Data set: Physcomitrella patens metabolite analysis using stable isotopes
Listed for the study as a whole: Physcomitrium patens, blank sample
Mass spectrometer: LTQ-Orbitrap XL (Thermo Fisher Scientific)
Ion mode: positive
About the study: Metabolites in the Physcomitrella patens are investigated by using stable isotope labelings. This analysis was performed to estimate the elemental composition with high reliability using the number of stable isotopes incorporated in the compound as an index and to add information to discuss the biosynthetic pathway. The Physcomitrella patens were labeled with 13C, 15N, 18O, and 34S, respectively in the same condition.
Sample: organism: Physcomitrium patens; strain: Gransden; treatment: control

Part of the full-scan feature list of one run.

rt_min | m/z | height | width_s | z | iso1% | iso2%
21.57 | 388.160 | 7.2e4 | 15 | 1 | 14 | -
21.57 | 360.150 | 2.9e4 | 10 | - | - | -
21.57 | 346.193 | 2.2e4 | 10 | - | - | -
21.65 | 738.280 | 4.5e4 | 11 | 1 | 41 | -
21.65 | 288.144 | 3.6e4 | 14 | - | - | -
21.65 | 377.181 | 2.2e4 | 11 | - | - | -
21.65 | 543.280 | 2.0e4 | 17 | - | - | -
21.69 | 862.344 | 4.0e4 | 12 | 1 | 46 | -
21.73 | 158.003 | 1.6e5 | 27 | - | - | -
21.73 | 171.149 | 1.4e5 | 97 | - | - | -
21.73 | 210.149 | 7.9e4 | 10 | - | - | -
21.73 | 193.122 | 4.6e4 | 10 | - | - | -
21.73 | 216.232 | 2.8e4 | 12 | - | - | -
21.77 | 378.649 | 4.5e4 | 29 | 2 | 40 | -
21.77 | 404.218 | 4.2e4 | 10 | - | - | -
21.77 | 258.243 | 3.8e4 | 10 | - | - | -
21.77 | 217.143 | 2.1e4 | 13 | - | - | -
21.81 | 188.128 | 9.8e4 | 8 | - | - | -
21.81 | 233.186 | 4.1e4 | 10 | - | - | -
21.81 | 170.118 | 3.0e4 | 10 | - | - | -
21.81 | 797.324 | 2.3e4 | 10 | - | - | -
21.81 | 536.343 | 2.3e4 | 13 | - | - | -
21.85 | 364.223 | 1.6e5 | 10 | 1 | 19 | -
21.85 | 418.244 | 5.7e4 | 12 | 1 | 15 | -
21.85 | 516.221 | 2.3e4 | 12 | 1 | 27 | -
21.85 | 171.034 | 2.2e4 | 72 | - | - | -
21.90 | 667.261 | 1.9e4 | 38 | - | - | -
21.94 | 158.003 | 1.7e5 | 12 | - | - | -
21.94 | 110.020 | 7.3e4 | 68 | - | - | -
21.94 | 102.034 | 3.9e4 | 70 | - | - | -
21.94 | 409.170 | 3.0e4 | 17 | 1 | 19 | -
21.94 | 220.082 | 2.8e4 | 12 | - | - | -
21.94 | 646.202 | 2.4e4 | 10 | - | - | -
21.94 | 652.411 | 1.9e4 | 10 | - | - | -
21.98 | 426.197 | 1.7e5 | 12 | 1 | 17 | -
21.98 | 391.160 | 1.2e5 | 12 | 1 | 17 | -
21.98 | 302.269 | 1.2e5 | 17 | 1 | 18 | -
22.02 | 373.150 | 4.1e4 | 12 | 1 | 13 | -
22.02 | 428.213 | 3.3e4 | 12 | - | - | -
22.02 | 649.250 | 2.3e4 | 12 | 1 | 29 | -
22.02 | 813.159 | 2.0e4 | 12 | 2 | 66 | -
22.06 | 147.138 | 1.0e5 | 15 | 1 | 5 | -
22.06 | 1147.440 | 2.6e4 | 10 | 2 | 76 | -
22.06 | 684.307 | 2.3e4 | 12 | 1 | 34 | -
22.10 | 262.129 | 1.7e5 | 12 | 1 | 12 | -
22.10 | 379.188 | 1.2e5 | 10 | 1 | 8 | -
22.10 | 206.066 | 1.1e5 | 12 | - | - | -
22.10 | 651.266 | 9.4e4 | 20 | 1 | 31 | -
22.10 | 406.316 | 5.2e4 | 10 | 1 | 16 | -
22.10 | 372.649 | 3.9e4 | 15 | - | - | -
22.10 | 460.171 | 3.1e4 | 10 | - | - | -
22.10 | 539.249 | 2.6e4 | 10 | - | - | -
22.10 | 744.291 | 2.2e4 | 12 | 1 | 27 | -
22.14 | 158.003 | 1.7e5 | 15 | - | - | -
22.14 | 797.324 | 4.8e4 | 12 | 1 | 35 | -
22.18 | 199.988 | 9.7e4 | 66 | - | - | -
22.18 | 111.020 | 6.6e4 | 31 | - | - | -
22.18 | 367.160 | 2.7e4 | 12 | - | - | -
22.18 | 364.223 | 2.2e4 | 9 | - | - | -
22.18 | 112.018 | 2.1e4 | 9 | - | - | -
22.22 | 448.103 | 1.3e5 | 12 | - | - | -
22.22 | 395.203 | 5.2e4 | 9 | - | - | -
22.22 | 395.177 | 4.6e4 | 9 | - | - | -
22.22 | 395.180 | 4.3e4 | 12 | - | - | -
22.22 | 412.226 | 4.0e4 | 14 | - | - | -
22.22 | 377.192 | 4.0e4 | 9 | - | - | -
22.22 | 412.230 | 3.8e4 | 9 | - | - | -
22.22 | 377.167 | 3.3e4 | 9 | - | - | -
22.22 | 445.170 | 3.1e4 | 9 | - | - | -
22.22 | 412.203 | 3.0e4 | 9 | - | - | -
22.22 | 377.170 | 2.9e4 | 12 | - | - | -
22.22 | 412.208 | 2.7e4 | 12 | - | - | -
22.22 | 374.145 | 2.7e4 | 12 | - | - | -
22.22 | 842.286 | 2.7e4 | 9 | - | - | -
22.22 | 384.187 | 2.2e4 | 12 | - | - | -
22.22 | 377.196 | 1.9e4 | 9 | - | - | -
22.26 | 449.111 | 1.7e5 | 12 | 1 | 18 | 8
22.26 | 231.050 | 1.6e5 | 12 | 1 | 9 | -
22.26 | 440.249 | 1.6e5 | 12 | 1 | 20 | -
22.26 | 417.173 | 1.4e5 | 12 | 1 | 16 | -
22.26 | 217.073 | 8.3e4 | 12 | 2 | 17 | -
22.26 | 341.159 | 6.8e4 | 9 | 1 | 13 | -
22.26 | 426.233 | 5.2e4 | 9 | 1 | 21 | -
22.26 | 811.357 | 4.3e4 | 9 | - | - | -
22.26 | 419.149 | 4.2e4 | 12 | 1 | 14 | -
22.26 | 400.591 | 3.7e4 | 14 | 2 | 40 | -
22.26 | 433.147 | 3.6e4 | 12 | - | - | -
22.26 | 418.243 | 3.5e4 | 12 | 1 | 24 | -
22.26 | 315.180 | 3.4e4 | 12 | - | - | -
22.26 | 653.282 | 3.2e4 | 14 | 1 | 31 | -
22.26 | 465.155 | 3.1e4 | 12 | 1 | 12 | -
22.26 | 813.333 | 2.8e4 | 9 | - | - | -
22.26 | 843.294 | 2.8e4 | 9 | - | - | -
22.26 | 129.127 | 2.5e4 | 21 | - | - | -
22.26 | 127.039 | 2.4e4 | 12 | - | - | -
22.26 | 800.176 | 2.3e4 | 9 | 1 | 39 | -
22.26 | 439.155 | 1.9e4 | 12 | - | - | -
22.29 | 273.029 | 2.8e4 | 12 | - | - | -
22.29 | 216.967 | 2.0e4 | 9 | - | - | -
22.33 | 1143.442 | 3.7e4 | 10 | 2 | 106 | -
22.33 | 1143.191 | 2.8e4 | 12 | 2 | 141 | -
22.37 | 635.271 | 5.6e4 | 12 | 1 | 31 | -
22.37 | 385.657 | 4.6e4 | 7 | 2 | 28 | -
22.37 | 302.269 | 2.9e4 | 12 | - | - | -
22.41 | 366.176 | 7.2e4 | 10 | - | - | -
22.46 | 436.342 | 3.3e4 | 65 | - | - | -
22.46 | 438.197 | 3.2e4 | 31 | - | - | -
22.50 | 149.045 | 4.0e4 | 68 | - | - | -
22.54 | 158.003 | 1.7e5 | 55 | - | - | -
22.54 | 722.303 | 3.4e4 | 23 | 1 | 37 | -
22.54 | 475.218 | 2.8e4 | 10 | - | - | -
22.54 | 249.061 | 2.7e4 | 18 | - | - | -
22.54 | 462.197 | 2.6e4 | 12 | - | - | -
22.58 | 445.170 | 4.9e4 | 12 | 1 | 22 | -
22.62 | 539.249 | 2.7e4 | 10 | - | - | -
22.62 | 290.151 | 1.9e4 | 8 | - | - | -
22.65 | 360.201 | 4.1e4 | 8 | - | - | -
22.65 | 112.018 | 2.5e4 | 8 | - | - | -
22.65 | 306.999 | 2.4e4 | 29 | - | - | -
22.65 | 331.139 | 2.3e4 | 10 | - | - | -
22.65 | 389.077 | 2.0e4 | 8 | - | - | -
22.65 | 302.020 | 2.0e4 | 25 | - | - | -
22.65 | 312.142 | 1.9e4 | 12 | - | - | -
22.65 | 360.264 | 1.9e4 | 14 | - | - | -
22.68 | 102.091 | 1.2e5 | 17 | - | - | -
22.68 | 349.149 | 9.7e4 | 10 | 1 | 13 | -
22.68 | 404.155 | 9.1e4 | 10 | 1 | 18 | -
22.68 | 719.449 | 8.2e4 | 8 | 1 | 45 | -
22.68 | 876.156 | 2.1e4 | 12 | 1 | 43 | -
22.68 | 497.276 | 2.0e4 | 10 | - | - | -
22.68 | 418.244 | 1.9e4 | 12 | - | - | -
22.71 | 392.218 | 1.3e5 | 12 | 1 | 19 | -
22.71 | 360.238 | 1.2e5 | 12 | 1 | 10 | -
22.71 | 360.215 | 8.8e4 | 14 | 1 | 40 | -
22.71 | 408.213 | 8.1e4 | 14 | 1 | 20 | 19
22.71 | 360.209 | 6.8e4 | 12 | 1 | 22 | -
22.71 | 360.245 | 4.8e4 | 14 | 1 | 25 | -
22.71 | 286.274 | 4.1e4 | 10 | 1 | 17 | -
22.71 | 145.122 | 3.0e4 | 12 | - | - | -
22.71 | 361.241 | 2.5e4 | 12 | - | - | -
22.75 | 360.218 | 1.1e5 | 12 | 1 | 32 | -
22.75 | 288.290 | 9.9e4 | 13 | 1 | 16 | -
22.75 | 182.985 | 9.4e4 | 29 | - | - | -
22.75 | 256.227 | 2.9e4 | 10 | - | - | -
22.78 | 438.233 | 1.6e5 | 8 | 1 | 19 | -
22.78 | 635.271 | 4.1e4 | 16 | 1 | 39 | -
22.78 | 415.157 | 4.0e4 | 10 | 1 | 18 | -
22.78 | 412.206 | 2.4e4 | 8 | - | - | -
22.78 | 354.176 | 2.4e4 | 11 | - | - | -
22.78 | 447.095 | 2.3e4 | 8 | - | - | -
22.85 | 412.181 | 4.5e4 | 11 | 1 | 16 | -
22.85 | 436.342 | 3.6e4 | 22 | 1 | 24 | -
22.85 | 404.182 | 2.9e4 | 11 | - | - | -
22.89 | 492.317 | 5.8e4 | 11 | 1 | 28 | -
22.89 | 167.013 | 3.7e4 | 43 | - | - | -
22.89 | 532.239 | 2.1e4 | 11 | - | - | -
22.93 | 376.223 | 1.5e5 | 9 | 1 | 20 | -
22.93 | 182.985 | 9.5e4 | 50 | 1 | 6 | -
22.97 | 141.959 | 4.1e4 | 48 | - | - | -
22.97 | 722.303 | 3.9e4 | 12 | 1 | 37 | -
22.97 | 321.217 | 2.9e4 | 9 | 1 | 12 | -
23.01 | 424.218 | 7.6e4 | 12 | 1 | 16 | -
23.01 | 415.157 | 4.6e4 | 9 | - | - | -
23.01 | 145.122 | 4.2e4 | 9 | - | - | -
23.01 | 802.370 | 2.9e4 | 9 | - | - | -
23.01 | 375.165 | 2.8e4 | 9 | - | - | -
23.01 | 447.095 | 2.5e4 | 12 | - | - | -
23.01 | 135.102 | 1.9e4 | 14 | - | - | -
23.09 | 182.190 | 6.5e4 | 12 | - | - | -
23.09 | 1397.075 | 4.1e4 | 12 | 2 | 121 | -
23.09 | 553.286 | 2.9e4 | 22 | 1 | 25 | -
23.09 | 1125.245 | 2.8e4 | 9 | - | - | -
23.09 | 472.202 | 2.1e4 | 12 | - | - | -
23.13 | 1118.662 | 1.6e5 | 14 | 1 | 4 | 3
23.13 | 1392.825 | 1.5e5 | 12 | 2 | 213 | -
23.13 | 1117.661 | 1.3e5 | 14 | - | - | -
23.13 | 1392.575 | 4.4e4 | 14 | - | - | -
23.13 | 490.228 | 3.8e4 | 12 | - | - | -
23.13 | 1396.824 | 3.4e4 | 12 | 2 | 145 | -
23.13 | 469.192 | 2.6e4 | 12 | - | - | -
23.13 | 225.149 | 2.3e4 | 14 | - | - | -
23.16 | 412.218 | 8.4e4 | 9 | 1 | 13 | -
23.16 | 377.181 | 8.0e4 | 9 | 1 | 16 | -
23.16 | 1125.646 | 2.4e4 | 12 | - | - | -
23.16 | 231.050 | 2.1e4 | 12 | - | - | -
23.16 | 434.202 | 1.9e4 | 9 | - | - | -
23.20 | 621.255 | 4.3e4 | 14 | 1 | 24 | -
23.20 | 1103.854 | 2.6e4 | 12 | - | - | -
23.20 | 249.060 | 2.4e4 | 12 | - | - | -
23.24 | 1100.655 | 8.3e4 | 12 | 1 | 21 | -
23.24 | 1100.856 | 6.8e4 | 12 | 1 | 14 | -
23.24 | 1101.056 | 6.0e4 | 12 | - | - | -
23.24 | 1100.455 | 5.3e4 | 14 | 1 | 57 | -
23.24 | 1100.254 | 5.1e4 | 10 | 1 | 89 | -
23.24 | 686.323 | 2.0e4 | 17 | 1 | 29 | -
23.24 | 1100.053 | 1.9e4 | 10 | - | - | -
23.28 | 576.301 | 5.9e4 | 26 | 1 | 31 | -
23.28 | 404.182 | 3.5e4 | 10 | 1 | 19 | -
23.28 | 498.218 | 3.2e4 | 10 | - | - | -
23.28 | 541.264 | 2.9e4 | 26 | - | - | -
